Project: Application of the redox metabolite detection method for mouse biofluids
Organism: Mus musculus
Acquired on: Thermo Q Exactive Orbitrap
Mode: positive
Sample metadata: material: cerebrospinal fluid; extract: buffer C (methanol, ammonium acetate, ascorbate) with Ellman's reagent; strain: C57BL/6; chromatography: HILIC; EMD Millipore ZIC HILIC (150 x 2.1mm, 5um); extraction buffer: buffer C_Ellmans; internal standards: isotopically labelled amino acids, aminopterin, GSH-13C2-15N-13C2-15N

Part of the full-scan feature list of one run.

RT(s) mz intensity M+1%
385 129.066 6.3e4 -
385 143.081 3.7e4 -
385 179.064 3.5e4 -
385 878.812 2.9e4 -
385 107.070 2.6e4 -
386 566.942 9.7e4 -
386 612.999 9.3e4 -
386 318.950 7.4e4 -
386 384.978 6.7e4 -
386 535.265 3.9e4 -
386 90.055 3.5e4 -
386 426.209 3.2e4 -
386 154.086 3.1e4 -
386 118.065 2.7e4 -
388 329.061 6.4e4 -
388 74.099 4.7e4 -
388 305.303 3.1e4 -
388 337.143 2.5e4 -
389 442.037 1.2e5 -
389 474.009 1.1e5 -
389 183.149 9.8e4 -
389 240.078 8.0e4 -
389 176.092 6.7e4 -
389 184.108 4.9e4 -
389 239.102 4.7e4 -
389 304.066 4.5e4 -
389 905.832 2.9e4 -
389 201.051 2.6e4 -
389 170.129 2.4e4 -
389 822.752 2.3e4 -
390 465.376 7.5e4 -
390 121.040 7.1e4 -
390 191.111 5.5e4 -
390 685.202 2.8e4 -
390 149.071 2.5e4 -
392 199.063 6.9e4 -
392 566.035 4.3e4 -
392 355.284 3.5e4 -
392 135.080 2.9e4 -
394 111.055 3.6e4 -
394 665.465 3.5e4 -
394 253.103 2.7e4 -
394 346.310 2.5e4 -
395 182.190 1.2e5 -
395 222.097 8.7e4 -
395 488.300 6.0e4 -
395 294.227 5.9e4 -
395 580.322 5.6e4 -
395 433.108 5.3e4 -
395 333.299 3.5e4 -
395 183.101 3.3e4 -
395 542.959 2.9e4 -
395 256.175 2.8e4 -
395 931.849 2.8e4 -
395 217.107 2.5e4 -
395 127.075 2.1e4 -
395 162.099 2.0e4 -
396 266.074 7.4e4 -
396 358.980 6.1e4 -
396 186.076 6.0e4 -
396 214.071 5.4e4 -
396 493.407 5.0e4 -
396 487.178 4.8e4 -
396 632.969 4.6e4 -
396 322.258 3.3e4 -
396 142.086 3.0e4 -
396 118.050 2.8e4 -
396 314.146 2.7e4 -
396 226.159 2.7e4 -
396 601.522 2.6e4 -
398 573.491 9.4e4 -
398 654.951 4.4e4 -
398 449.293 3.5e4 -
398 275.258 3.3e4 -
398 708.511 2.5e4 -
399 451.007 1.0e5 -
399 246.094 5.3e4 -
399 291.252 3.8e4 -
399 170.118 3.2e4 -
399 168.138 3.1e4 -
399 205.137 2.7e4 -
399 168.149 2.5e4 -
399 234.149 2.5e4 -
399 712.643 2.4e4 -
399 356.221 2.3e4 -
401 372.065 6.9e4 -
401 209.153 5.3e4 -
401 178.131 3.5e4 -
401 510.311 2.9e4 -
401 143.118 2.8e4 -
403 245.160 8.8e4 -
403 431.384 7.1e4 -
403 512.415 5.5e4 -
403 249.108 3.3e4 -
403 150.128 2.8e4 -
403 122.096 2.5e4 -
403 193.159 2.5e4 -
403 540.446 2.3e4 -
403 317.149 2.3e4 -
403 158.190 2.2e4 -
404 476.394 1.2e5 -
404 227.086 8.8e4 -
404 267.058 7.1e4 -
404 435.300 6.7e4 -
404 400.305 5.0e4 -
404 144.987 5.0e4 -
404 364.136 4.7e4 -
404 245.076 4.6e4 -
404 270.217 4.3e4 -
404 186.185 3.9e4 -
404 225.196 3.6e4 -
404 334.338 3.5e4 -
404 252.123 3.2e4 -
404 654.565 3.0e4 -
404 277.237 2.5e4 -
404 115.075 2.4e4 -
405 403.305 8.0e4 -
405 367.143 6.8e4 -
405 472.339 6.7e4 -
405 123.117 3.7e4 -
405 469.017 3.6e4 -
405 360.977 3.5e4 -
405 136.039 3.4e4 -
405 752.513 3.3e4 -
405 355.116 3.2e4 -
405 616.478 3.0e4 -
405 278.247 2.9e4 -
405 340.971 2.9e4 -
405 74.060 2.8e4 -
405 278.268 2.8e4 -
405 205.118 2.8e4 -
407 196.126 3.2e4 -
407 187.108 2.9e4 -
407 417.238 2.6e4 -
407 473.102 2.5e4 -
407 850.782 2.4e4 -
409 408.272 7.7e4 -
409 658.508 3.2e4 -
409 144.175 2.4e4 -
410 325.064 4.8e4 -
410 277.179 3.1e4 -
410 404.235 3.1e4 -
411 347.072 5.8e4 -
411 254.175 2.1e4 -
413 207.062 5.3e4 -
413 176.055 4.1e4 -
413 91.054 2.7e4 -
413 212.164 2.4e4 -
413 685.202 2.2e4 -
414 303.082 1.1e5 -
414 148.025 5.7e4 -
414 378.996 3.3e4 -
414 151.050 2.9e4 -
414 280.150 2.6e4 -
414 137.046 2.2e4 -
416 156.987 7.9e4 -
416 415.211 7.4e4 -
416 139.018 6.1e4 -
416 417.040 6.0e4 -
416 387.103 4.9e4 -
416 400.254 4.6e4 -
416 588.446 4.6e4 -
416 308.279 4.4e4 -
416 160.097 4.4e4 -
416 289.273 4.2e4 -
416 306.081 3.4e4 -
416 238.180 3.1e4 -
416 473.102 2.8e4 -
416 118.068 2.8e4 -
416 312.228 2.6e4 -
416 226.097 2.1e4 -
417 836.914 1.2e5 -
417 474.009 8.9e4 -
417 148.097 7.9e4 -
417 130.086 6.9e4 -
417 221.110 6.5e4 -
417 170.165 5.9e4 -
417 230.140 4.9e4 -
417 176.092 4.6e4 -
417 181.061 3.6e4 -
417 248.076 3.0e4 -
417 304.066 3.0e4 -
417 354.123 3.0e4 -
417 496.420 2.9e4 -
417 184.108 2.8e4 -
417 242.284 2.4e4 -
417 169.061 2.2e4 -
419 244.079 9.5e4 -
419 172.133 7.8e4 -
419 168.123 3.6e4 -
419 211.180 3.5e4 -
419 141.139 3.4e4 -
419 444.308 2.9e4 -
419 144.102 2.9e4 -
419 297.069 2.7e4 -
420 175.071 5.2e4 -
420 158.045 3.8e4 -
420 127.087 3.3e4 -
420 196.126 3.2e4 -
420 106.086 3.1e4 -
422 306.300 3.7e4 -
422 654.951 2.6e4 -
422 100.039 2.4e4 -
423 123.097 5.0e4 -
423 99.055 3.0e4 -
423 229.199 3.0e4 -
423 185.117 2.4e4 -
425 228.050 6.3e4 -
425 557.246 3.3e4 -
425 284.331 3.2e4 -
425 493.349 3.1e4 -
425 143.040 3.1e4 -
425 425.287 2.8e4 -
425 323.144 2.8e4 -
425 247.226 2.7e4 -
425 139.075 2.4e4 -
426 492.404 1.2e5 -
426 72.081 9.8e4 -
426 240.109 8.2e4 -
426 173.165 7.0e4 -
426 380.241 5.1e4 -
426 520.436 4.8e4 -
426 229.081 4.8e4 -
426 261.121 4.3e4 -
426 291.118 4.1e4 -
426 129.102 3.7e4 -
426 140.118 3.7e4 -
426 125.107 3.7e4 -
426 182.165 3.5e4 -
426 291.082 3.5e4 -
426 250.092 3.5e4 -
426 293.134 3.4e4 -
426 489.360 3.4e4 -
426 246.060 3.3e4 -
426 300.068 3.3e4 -
426 143.118 3.2e4 -
426 112.039 2.9e4 -
426 336.105 2.8e4 -
426 903.818 2.7e4 -
426 361.222 2.6e4 -
426 171.076 2.6e4 -
426 107.070 2.5e4 -
426 239.128 2.3e4 -
426 168.138 2.3e4 -
428 304.175 4.7e4 -
428 186.149 4.4e4 -
428 208.093 3.8e4 -
428 169.170 3.7e4 -
428 198.112 3.7e4 -
428 322.076 3.7e4 -
428 279.058 3.5e4 -
428 521.381 3.4e4 -
428 279.180 2.7e4 -
428 211.169 2.7e4 -
428 109.101 2.7e4 -
428 252.123 2.6e4 -
428 158.190 2.5e4 -
429 128.953 7.5e4 -
429 243.965 5.6e4 -
429 117.102 5.2e4 -
429 196.980 4.3e4 -
429 143.107 3.1e4 -
429 184.060 2.6e4 -
431 416.373 9.1e4 29
431 422.337 4.0e4 -
431 358.201 3.9e4 -
431 300.201 3.7e4 -
431 214.253 3.7e4 -
431 333.299 3.7e4 -
431 304.205 2.2e4 -
432 319.284 2.7e4 -
432 384.253 2.1e4 -
434 200.164 5.6e4 -
434 244.190 3.9e4 -
434 355.116 2.9e4 -
434 189.073 2.9e4 -
434 616.477 2.9e4 -
434 227.114 2.8e4 -
434 181.122 2.5e4 -
435 115.123 1.2e5 -
435 299.084 9.8e4 -
435 250.086 8.0e4 -
435 144.138 7.5e4 -
435 476.321 5.3e4 -
435 252.159 4.0e4 -
435 129.066 3.8e4 -
435 234.149 3.7e4 -
435 84.044 3.3e4 -
435 159.157 3.0e4 -
435 277.179 2.7e4 -
435 194.102 2.7e4 -
435 115.075 2.5e4 -
437 90.091 1.2e5 -
437 259.092 6.8e4 -
437 277.103 5.7e4 -
437 597.971 4.3e4 -
437 115.112 2.9e4 -
437 123.080 2.5e4 -
437 169.086 2.5e4 -
437 166.086 2.4e4 -
440 150.998 5.8e4 -
440 187.071 5.6e4 -
440 138.091 3.5e4 -
440 340.267 3.0e4 -
440 277.237 2.8e4 -
440 193.008 2.7e4 -
440 313.127 2.5e4 -
440 193.134 2.3e4 -
441 177.054 3.2e4 -
441 378.357 2.6e4 -
443 354.042 3.4e4 -
443 449.293 2.8e4 -
443 122.060 2.4e4 -
443 193.002 2.4e4 -
445 130.067 9.7e4 -
445 332.061 4.3e4 -
445 168.138 3.1e4 -
446 118.123 1.1e5 -
446 349.087 6.1e4 -
446 183.102 2.7e4 -
446 903.817 2.6e4 -
446 173.118 2.6e4 -
446 208.133 2.5e4 -
446 244.118 2.2e4 -
448 257.026 5.5e4 -
448 121.087 4.9e4 -
448 448.349 3.4e4 -
448 280.162 2.9e4 -
448 405.299 2.8e4 -
448 172.141 2.6e4 -
448 193.159 2.5e4 -
448 115.050 2.3e4 -
448 203.143 2.1e4 -
449 422.195 8.7e4 -
449 147.044 5.5e4 -
449 119.049 4.8e4 -
449 203.139 3.3e4 -
449 612.181 3.3e4 -
449 219.097 3.2e4 -
449 759.220 3.1e4 -
449 82.014 3.0e4 -
449 230.175 2.4e4 -
451 159.100 2.7e4 -
451 319.283 2.0e4 -
454 123.044 1.2e5 -
454 173.081 5.6e4 -
454 118.065 2.6e4 -
454 314.146 2.6e4 -
455 241.154 1.1e5 -
455 156.074 8.5e4 -
455 127.076 7.9e4 -
455 150.076 7.0e4 -
455 449.038 5.3e4 -
455 319.077 3.3e4 -
455 144.096 3.1e4 -
455 226.097 2.8e4 -
455 336.016 2.5e4 -
455 194.113 2.5e4 -
455 224.185 2.1e4 -
455 469.017 2.1e4 -
455 153.127 2.0e4 -
457 274.103 1.0e5 -
457 132.065 4.3e4 -
457 332.005 3.6e4 -
457 317.149 3.0e4 -
457 277.103 3.0e4 -
457 211.180 2.8e4 -
457 306.300 2.8e4 -
457 153.066 2.7e4 -
457 220.081 2.7e4 -
457 217.107 2.5e4 -
457 197.153 2.5e4 -
458 251.988 4.8e4 -
458 197.975 4.1e4 -
458 168.123 2.9e4 -
460 450.023 8.3e4 -
460 171.076 7.1e4 -
460 277.040 3.5e4 -
460 143.107 2.9e4 -
460 215.066 2.9e4 -
460 685.201 2.7e4 -
460 521.381 2.4e4 -
460 91.054 2.1e4 -
461 141.051 6.3e4 -
461 154.086 2.9e4 -
461 227.111 2.2e4 -
463 146.081 1.1e5 -
463 329.061 8.2e4 -
463 212.103 5.1e4 -
463 229.082 5.0e4 -
463 218.987 4.6e4 -
463 351.043 4.6e4 -
463 169.086 3.1e4 -
463 234.149 2.2e4 -
463 205.137 2.1e4 -
463 336.105 1.9e4 -
464 143.081 5.9e4 -
464 296.072 4.8e4 -
464 231.170 2.9e4 -
464 276.144 2.3e4 -
